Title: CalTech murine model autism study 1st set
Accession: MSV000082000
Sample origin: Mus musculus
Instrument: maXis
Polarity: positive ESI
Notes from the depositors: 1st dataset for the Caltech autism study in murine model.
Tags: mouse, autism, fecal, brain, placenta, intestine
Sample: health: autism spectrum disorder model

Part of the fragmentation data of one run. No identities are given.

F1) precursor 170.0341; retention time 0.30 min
(170.0348,100%)
(161.0534,2%)
(160.0525,1%)
(156.8462,3%)
(152.8604,1%)
(152.0655,2%)
(152.0307,26%)
(151.0486,12%)
(124.0232,2%)
(119.0182,1%)

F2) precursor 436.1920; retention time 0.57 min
(400.0160,3%)
(393.0518,3%)
(389.9427,5%)
(365.0380,3%)
(361.0533,5%)
(344.0588,4%)
(334.0571,4%)
(320.9201,3%)
(317.0066,6%)
(307.1032,7%)
(306.1027,8%)
(305.0984,73%)
(298.0962,5%)
(287.0915,12%)
(269.0727,6%)
(264.0887,3%)
(263.0830,4%)
(258.0385,3%)
(245.0775,6%)
(220.9878,3%)
(213.0191,3%)
(203.0453,5%)
(190.0747,6%)
(172.0701,4%)
(169.9885,4%)
(158.0431,14%)
(153.0685,4%)
(149.0676,5%)
(149.0052,3%)
(148.0597,100%)
(138.1313,3%)
(136.0580,3%)
(132.1013,24%)
(131.0520,4%)
(130.0483,30%)
(102.0559,18%)

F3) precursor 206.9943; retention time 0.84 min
(206.9940,100%)
(189.0034,7%)
(188.9673,8%)
(184.9931,8%)
(180.9776,6%)
(174.9733,8%)
(165.0146,9%)
(164.9829,24%)
(159.9877,6%)
(158.9738,17%)
(156.0762,6%)
(150.9670,7%)
(146.9559,6%)
(142.9526,10%)
(133.9629,5%)
(130.9418,6%)
(113.9634,8%)
(99.9800,6%)
(99.1110,8%)

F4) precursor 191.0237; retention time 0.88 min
(180.9828,11%)
(175.0848,12%)
(172.9884,11%)
(171.9685,10%)
(170.0654,100%)
(169.9942,20%)
(167.0209,19%)
(162.9651,4%)
(159.0843,8%)
(155.1061,9%)
(150.9695,26%)
(149.0099,13%)
(148.9834,8%)
(146.0264,8%)
(144.9821,10%)
(144.9490,5%)
(140.9574,10%)
(136.0621,47%)
(132.9545,12%)
(132.9361,8%)
(131.9733,10%)
(131.0817,6%)
(131.0056,21%)
(116.9877,5%)
(101.9973,15%)
(100.9665,7%)
(98.9754,11%)
(89.0190,9%)
(88.0755,11%)
(88.0237,14%)
(85.0262,8%)

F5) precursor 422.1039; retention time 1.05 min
(383.0254,5%)
(356.0799,30%)
(347.0431,8%)
(337.1813,5%)
(329.0456,41%)
(312.0339,6%)
(311.0336,40%)
(306.9230,5%)
(301.7395,4%)
(292.0614,8%)
(291.0660,10%)
(290.9066,4%)
(290.0601,88%)
(288.9304,5%)
(269.9929,4%)
(268.9953,21%)
(250.9898,29%)
(229.0238,6%)
(226.0343,4%)
(224.0387,100%)
(221.0818,4%)
(219.9824,5%)
(218.0005,7%)
(212.0076,5%)
(211.0149,23%)
(208.9740,20%)
(206.9964,6%)
(204.9982,9%)
(193.0027,18%)
(192.9653,4%)
(174.9941,22%)
(174.0332,11%)
(163.0213,4%)
(152.0611,6%)
(138.0503,6%)
(137.0469,61%)

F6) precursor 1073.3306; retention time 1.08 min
(539.1742,2%)
(538.1746,19%)
(538.1171,1%)
(537.1688,79%)
(536.1841,1%)
(271.0956,2%)
(270.0922,9%)
(269.0873,60%)
(138.0477,7%)
(137.0456,100%)

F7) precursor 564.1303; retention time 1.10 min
(477.0666,4%)
(469.1012,2%)
(459.0458,8%)
(430.0901,16%)
(429.0931,3%)
(365.0692,3%)
(364.0885,3%)
(364.0588,7%)
(363.0673,4%)
(346.0120,4%)
(345.0142,25%)
(341.0175,6%)
(329.0425,4%)
(329.0001,3%)
(328.0042,5%)
(327.0036,42%)
(326.0371,6%)
(325.0005,3%)
(323.0052,4%)
(311.0351,2%)
(298.0508,12%)
(295.7953,2%)
(293.0890,2%)
(292.9984,2%)
(274.9881,3%)
(269.0862,6%)
(265.0024,3%)
(250.9887,3%)
(232.0230,4%)
(226.9872,2%)
(213.8842,2%)
(208.9786,14%)
(159.0256,3%)
(152.0577,11%)
(138.0477,10%)
(137.0458,100%)

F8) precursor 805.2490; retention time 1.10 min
(663.9961,1%)
(566.0001,1%)
(539.1771,1%)
(538.1722,5%)
(537.1666,22%)
(537.0809,2%)
(536.4272,1%)
(430.9968,1%)
(428.9160,2%)
(271.0880,1%)
(270.0952,4%)
(269.0865,40%)
(263.9950,2%)
(174.1116,1%)
(138.0492,7%)
(137.0453,100%)
(133.0526,1%)
(94.0429,1%)

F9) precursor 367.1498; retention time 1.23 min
(367.1511,100%)
(356.2237,8%)
(351.1151,9%)
(349.1349,12%)
(332.1250,15%)
(331.1353,8%)
(314.1010,24%)
(310.9745,8%)
(271.1120,13%)
(258.1078,19%)
(254.0819,10%)
(249.9600,16%)
(247.1063,26%)
(230.0813,34%)
(229.0956,18%)
(228.0812,13%)
(224.0682,9%)
(208.9807,8%)
(201.0996,9%)
(201.0741,10%)
(198.0934,12%)
(194.1034,8%)
(189.0730,8%)
(188.0685,27%)
(186.0911,12%)
(185.0793,9%)
(184.0987,10%)
(184.0733,18%)
(182.0603,9%)
(170.0596,34%)
(168.0821,21%)
(160.0774,19%)
(157.0827,10%)
(156.0837,37%)
(144.0816,19%)
(128.0628,8%)

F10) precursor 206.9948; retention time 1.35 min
(206.9945,100%)
(199.0019,5%)
(188.9808,9%)
(180.9772,9%)
(176.9888,11%)
(164.9874,64%)
(161.0172,12%)
(160.9534,7%)
(151.9682,10%)
(150.9695,8%)
(150.0547,10%)
(144.9822,13%)
(144.9563,14%)
(135.0197,13%)
(132.9597,12%)
(130.9606,7%)
(98.9735,20%)

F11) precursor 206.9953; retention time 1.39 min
(206.9963,100%)
(190.9879,6%)
(190.9671,8%)
(189.0661,11%)
(187.9745,5%)
(183.0219,7%)
(179.0067,5%)
(178.9609,3%)
(177.9604,7%)
(164.9839,51%)
(162.9708,6%)
(161.0111,17%)
(159.9715,8%)
(158.9776,17%)
(157.9654,7%)
(156.0173,5%)
(150.9668,9%)
(145.9694,6%)
(143.9913,7%)
(143.9656,8%)
(133.9601,7%)
(132.9577,6%)

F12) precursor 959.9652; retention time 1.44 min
(959.9703,100%)
(957.9822,13%)
(957.8672,5%)
(956.0692,6%)
(922.0108,14%)
(921.8563,5%)
(904.9584,7%)
(865.5594,12%)
(854.1540,8%)
(852.7918,10%)
(834.8380,6%)
(826.3711,5%)
(806.9878,5%)
(783.5424,4%)
(778.4355,5%)
(765.9951,8%)
(732.8059,6%)
(718.7720,10%)
(700.7363,9%)
(680.8209,7%)
(670.8274,4%)
(655.0493,8%)
(640.6587,5%)
(620.8970,5%)
(601.9478,4%)
(600.3041,5%)
(546.8338,4%)
(472.8476,4%)
(459.0043,8%)
(429.0942,5%)
(427.8901,5%)
(403.4593,7%)
(327.0222,5%)
(201.0692,6%)
(117.0993,4%)

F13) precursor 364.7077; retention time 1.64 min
(364.7054,100%)
(362.6634,20%)
(357.2101,14%)
(356.7100,9%)
(355.7075,26%)
(355.2183,13%)
(343.1008,10%)
(334.1175,20%)
(326.0923,11%)
(325.1776,12%)
(310.8697,10%)
(307.3085,10%)
(303.2183,8%)
(298.6747,9%)
(269.9731,13%)
(269.1205,10%)
(263.1597,9%)
(261.0792,10%)
(255.1069,9%)
(240.1299,8%)
(235.9083,8%)
(232.8737,10%)
(230.1590,9%)
(222.0880,18%)
(206.0687,11%)
(173.9943,9%)
(168.0770,8%)
(166.1398,12%)
(152.0570,20%)
(144.0479,18%)
(133.0639,11%)
(130.9994,12%)
(118.0912,16%)
(110.0712,12%)
(84.0808,8%)
(84.0447,16%)

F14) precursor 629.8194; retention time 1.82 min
(629.8286,100%)
(627.3154,11%)
(627.1661,10%)
(626.2282,10%)
(621.3171,10%)
(619.8278,9%)
(619.3363,12%)
(615.9440,10%)
(598.1441,9%)
(598.1152,10%)
(582.4790,9%)
(570.2268,18%)
(558.2891,9%)
(557.3286,10%)
(556.1999,9%)
(543.4554,10%)
(538.2493,9%)
(532.7990,9%)
(478.4955,9%)
(456.2244,15%)
(452.2707,9%)
(447.2365,11%)
(422.0379,9%)
(418.1329,12%)
(409.0016,9%)
(348.6782,9%)
(278.1469,14%)
(262.0726,8%)
(219.0976,9%)
(201.0904,15%)
(189.0869,28%)
(136.0652,13%)
(133.0592,10%)
(127.0844,12%)
(84.0817,16%)
(83.0203,9%)

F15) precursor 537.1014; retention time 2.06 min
(537.1043,100%)
(535.4731,11%)
(535.3517,11%)
(534.3143,11%)
(507.9959,54%)
(507.5000,11%)
(461.1945,13%)
(459.2385,10%)
(438.1669,11%)
(437.1541,12%)
(428.0403,39%)
(427.2705,11%)
(410.0244,16%)
(408.4634,14%)
(401.0192,10%)
(337.8806,10%)
(335.0739,13%)
(315.1301,12%)
(306.6666,10%)
(293.0977,15%)
(280.1817,11%)
(271.1172,11%)
(259.1083,16%)
(233.1613,11%)
(229.1518,10%)
(228.9519,11%)
(212.1042,14%)
(203.0959,12%)
(166.1016,10%)
(160.0132,10%)
(150.0626,10%)
(136.0615,50%)
(130.0472,16%)
(129.1041,29%)
(116.0669,10%)

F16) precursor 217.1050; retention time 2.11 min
(217.1068,100%)
(210.9799,4%)
(208.9943,10%)
(190.1422,10%)
(174.9812,18%)
(174.9509,12%)
(166.0031,4%)
(159.0799,11%)
(158.0934,14%)
(155.9702,7%)
(150.9635,8%)
(148.0651,8%)
(141.9900,8%)
(132.9570,28%)
(130.0481,15%)
(116.9902,10%)

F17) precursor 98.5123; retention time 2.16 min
(96.0113,88%)
(87.0048,100%)

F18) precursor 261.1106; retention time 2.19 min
(261.1092,100%)
(259.1343,9%)
(253.0321,5%)
(245.0987,6%)
(237.0261,3%)
(235.0601,8%)
(219.0898,5%)
(210.9500,7%)
(167.0229,7%)
(154.1231,10%)
(137.0620,5%)
(129.0670,7%)
(120.0793,10%)
(98.9767,5%)

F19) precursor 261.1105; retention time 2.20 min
(261.1080,100%)
(246.1863,9%)
(237.1069,8%)
(230.0509,7%)
(223.0475,16%)
(213.1544,7%)
(199.9968,5%)
(195.0798,8%)
(195.0158,9%)
(187.0336,7%)
(186.9864,5%)
(185.9956,7%)
(184.9934,8%)
(179.0110,5%)
(133.9699,10%)
(129.0752,8%)
(125.0736,9%)
(116.9897,6%)
(97.0325,9%)

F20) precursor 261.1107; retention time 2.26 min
(257.0341,8%)
(255.0437,12%)
(245.0210,9%)
(244.8785,8%)
(239.0840,20%)
(237.1088,38%)
(233.9409,9%)
(223.0178,11%)
(220.1054,10%)
(219.0978,100%)
(209.1317,12%)
(200.1046,10%)
(200.0217,9%)
(199.1491,15%)
(197.0155,21%)
(195.0790,8%)
(195.0193,23%)
(168.9763,11%)
(168.0289,12%)
(145.1029,15%)
(136.0660,24%)
(134.9960,9%)
(133.1765,6%)
(131.0040,13%)
(117.0688,31%)
(113.0610,13%)
(98.9738,10%)
(86.0968,5%)

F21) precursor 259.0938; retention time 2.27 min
(259.0947,100%)
(257.1672,8%)
(257.0630,7%)
(252.8218,14%)
(248.0856,5%)
(243.1708,7%)
(237.1017,9%)
(236.0024,27%)
(223.0424,9%)
(223.0090,9%)
(219.1015,71%)
(198.1223,23%)
(197.1202,24%)
(195.0215,11%)
(192.0024,7%)
(178.0091,14%)
(177.0119,10%)
(173.9910,12%)
(167.0244,25%)
(166.9843,9%)
(147.0780,7%)
(145.9563,14%)
(145.0764,9%)
(142.9454,8%)
(127.0031,7%)

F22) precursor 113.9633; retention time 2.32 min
(113.9645,100%)
(90.9473,51%)

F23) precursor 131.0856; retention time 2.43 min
(131.0856,100%)
(128.0220,4%)
(115.0560,4%)
(113.9652,14%)
(99.0166,4%)
(97.0169,4%)
(86.0975,6%)

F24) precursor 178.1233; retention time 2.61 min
(178.1238,100%)
(167.0209,7%)
(151.1644,5%)
(149.1273,11%)
(147.0530,7%)
(145.0815,11%)
(131.0831,14%)
(129.0572,10%)
(119.0518,16%)
(117.0716,6%)
(116.0008,7%)
(100.9542,7%)
(91.0536,10%)
(89.0603,9%)

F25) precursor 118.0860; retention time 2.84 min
(118.0870,100%)
(116.0339,7%)

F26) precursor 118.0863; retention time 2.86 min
(118.0857,100%)
(90.9034,4%)

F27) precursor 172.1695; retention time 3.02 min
(172.1706,100%)
(155.9573,6%)
(149.9721,8%)
(149.9426,10%)
(146.9940,7%)
(144.1224,16%)
(142.9534,9%)
(139.1104,7%)
(131.9313,11%)
(131.0030,9%)
(115.9517,7%)
(112.0086,10%)

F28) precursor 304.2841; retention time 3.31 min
(304.2873,100%)
(302.2631,19%)
(287.2699,10%)
(284.8880,12%)
(282.0273,5%)
(277.9550,12%)
(269.1156,7%)
(266.9193,5%)
(264.9934,11%)
(263.0051,8%)
(261.9843,7%)
(256.2581,28%)
(246.9353,13%)
(243.9660,12%)
(237.9029,6%)
(227.1980,10%)
(225.1497,9%)
(209.1082,8%)
(207.1129,15%)
(205.0844,9%)
(202.9751,12%)
(199.1087,8%)
(196.8860,10%)
(176.0722,10%)
(162.9076,19%)
(159.1161,8%)
(157.9820,14%)
(157.0077,13%)
(147.0789,14%)

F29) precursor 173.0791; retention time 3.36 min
(173.0774,100%)
(171.0560,10%)
(157.9750,9%)
(148.9770,6%)
(139.0213,6%)
(138.0186,10%)
(132.0028,18%)
(131.9287,7%)
(127.1713,7%)
(123.9130,6%)
(95.1108,4%)

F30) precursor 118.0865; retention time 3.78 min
(118.0865,100%)
(112.9671,9%)

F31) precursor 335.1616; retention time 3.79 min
(335.1615,100%)
(333.1632,5%)
(322.9509,10%)
(318.8921,5%)
(309.8627,10%)
(301.9756,11%)
(301.1469,7%)
(296.9085,9%)
(294.9129,7%)
(287.8977,6%)
(285.0288,10%)
(282.8382,10%)
(274.0927,7%)
(266.9557,8%)
(242.0624,6%)
(236.8278,7%)
(233.0304,6%)
(202.1702,8%)
(178.9877,8%)
(177.1630,6%)
(165.8674,5%)
(149.0104,10%)
(142.0271,6%)

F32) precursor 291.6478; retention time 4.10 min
(283.1459,53%)
(274.0107,32%)
(270.9205,44%)
(270.8324,47%)
(269.1450,34%)
(266.9464,58%)
(262.0666,53%)
(256.0886,36%)
(240.1121,37%)
(229.0373,32%)
(228.9857,47%)
(216.9766,51%)
(205.0999,34%)
(198.9723,46%)
(198.0895,32%)
(192.0095,54%)
(184.0744,76%)
(182.9306,42%)
(180.9522,41%)
(177.0536,56%)
(172.9490,39%)
(172.0049,36%)
(162.9488,88%)
(157.9941,51%)
(138.0536,44%)
(136.9326,100%)
(133.1011,58%)
(124.9998,97%)
(123.9681,41%)
(116.9802,44%)
(104.1080,68%)
(97.0645,41%)
(92.0651,81%)
(86.0953,98%)
(81.0673,34%)

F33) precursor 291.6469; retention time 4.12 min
(283.1473,82%)
(280.9039,37%)
(270.9388,37%)
(266.9465,36%)
(263.1099,36%)
(259.9572,31%)
(258.1014,36%)
(258.0415,42%)
(252.9368,42%)
(248.9478,39%)
(241.1532,48%)
(240.1068,45%)
(236.9358,52%)
(232.0720,36%)
(225.9021,49%)
(222.0157,30%)
(215.9934,33%)
(215.0984,52%)
(210.9759,30%)
(207.0543,42%)
(199.0642,36%)
(184.0695,31%)
(183.0505,64%)
(180.9559,37%)
(179.1102,34%)
(173.1521,31%)
(172.9439,37%)
(169.9349,36%)
(166.0585,31%)
(163.9133,75%)
(130.9992,64%)
(112.9885,30%)
(104.1062,100%)

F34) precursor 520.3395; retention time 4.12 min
(520.3333,100%)
(518.2899,5%)
(504.2785,7%)
(502.7958,9%)
(502.3326,8%)
(498.4974,7%)
(479.1803,6%)
(478.1404,7%)
(475.8445,4%)
(471.1422,7%)
(456.0275,5%)
(455.8769,9%)
(454.9989,6%)
(416.7382,5%)
(406.9069,6%)
(406.2800,5%)
(383.9787,8%)
(338.9055,6%)
(337.2644,17%)
(335.9793,6%)
(325.1624,4%)
(294.8452,10%)
(294.1409,6%)
(291.8579,7%)
(288.9441,13%)
(242.2895,8%)
(214.9795,12%)
(214.2644,4%)
(211.0396,12%)
(203.9899,4%)
(184.0732,68%)
(180.9795,8%)
(166.9654,6%)
(166.0632,7%)
(104.1041,33%)

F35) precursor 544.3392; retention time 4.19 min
(544.3325,100%)
(541.3881,8%)
(539.0617,9%)
(528.2703,9%)
(528.2347,8%)
(527.3375,9%)
(526.3304,17%)
(524.3809,8%)
(498.9969,14%)
(495.9473,8%)
(490.5354,9%)
(484.2596,13%)
(454.9737,8%)
(447.8866,9%)
(416.7039,12%)
(416.3013,11%)
(397.6798,10%)
(380.7681,11%)
(377.0876,8%)
(376.8123,9%)
(375.2315,10%)
(361.2767,41%)
(338.8384,8%)
(327.9729,9%)
(311.8780,8%)
(306.9055,10%)
(281.1370,9%)
(256.9622,8%)
(240.1849,8%)
(203.1810,19%)
(184.0723,62%)
(117.0923,8%)
(106.0502,9%)
(104.1095,13%)
(95.0843,13%)
(81.0664,13%)

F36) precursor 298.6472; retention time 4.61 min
(290.8883,79%)
(290.1599,100%)
(283.9372,64%)
(282.2821,60%)
(281.9660,71%)
(281.1549,69%)
(279.2349,48%)
(278.0302,71%)
(274.9069,57%)
(273.9045,40%)
(272.1546,81%)
(265.0427,90%)
(255.9757,71%)
(251.9052,83%)
(247.8829,62%)
(228.9793,67%)
(216.9776,55%)
(207.8592,50%)
(198.9266,43%)
(193.1025,50%)
(190.0765,38%)
(188.0694,60%)
(185.0721,67%)
(184.0638,60%)
(175.1450,76%)
(172.9978,38%)
(167.9023,52%)
(166.2093,62%)
(153.0363,33%)
(136.9257,50%)
(133.0887,81%)
(124.9943,38%)
(118.9216,95%)
(107.0835,62%)
(96.0869,50%)
(85.1032,64%)

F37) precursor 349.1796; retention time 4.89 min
(349.1744,100%)
(347.1671,9%)
(347.1308,7%)
(329.0228,8%)
(323.9106,8%)
(308.8882,9%)
(301.9445,8%)
(300.9846,6%)
(279.1338,6%)
(275.0336,10%)
(268.8598,10%)
(260.9526,12%)
(254.9072,8%)
(239.8931,8%)
(235.9483,8%)
(222.8482,7%)
(217.9387,8%)
(199.0300,11%)
(186.9382,11%)
(184.0672,8%)
(179.9436,10%)
(147.9069,7%)
(145.1070,16%)
(136.0612,9%)

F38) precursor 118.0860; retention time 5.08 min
(118.0842,100%)
(116.0272,7%)
(95.0871,8%)
(76.9344,5%)

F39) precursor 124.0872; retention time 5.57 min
(124.0881,100%)
(116.9730,12%)
(84.0578,18%)

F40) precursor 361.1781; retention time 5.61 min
(361.1740,100%)
(359.1540,5%)
(352.9439,13%)
(336.9285,8%)
(324.9244,11%)
(314.0591,10%)
(294.9117,7%)
(281.0995,10%)
(272.9937,5%)
(262.8704,8%)
(239.1181,9%)
(217.9517,10%)
(205.9860,9%)
(194.9458,10%)
(191.0954,10%)
(161.0408,7%)
(160.0442,8%)
(125.0325,7%)
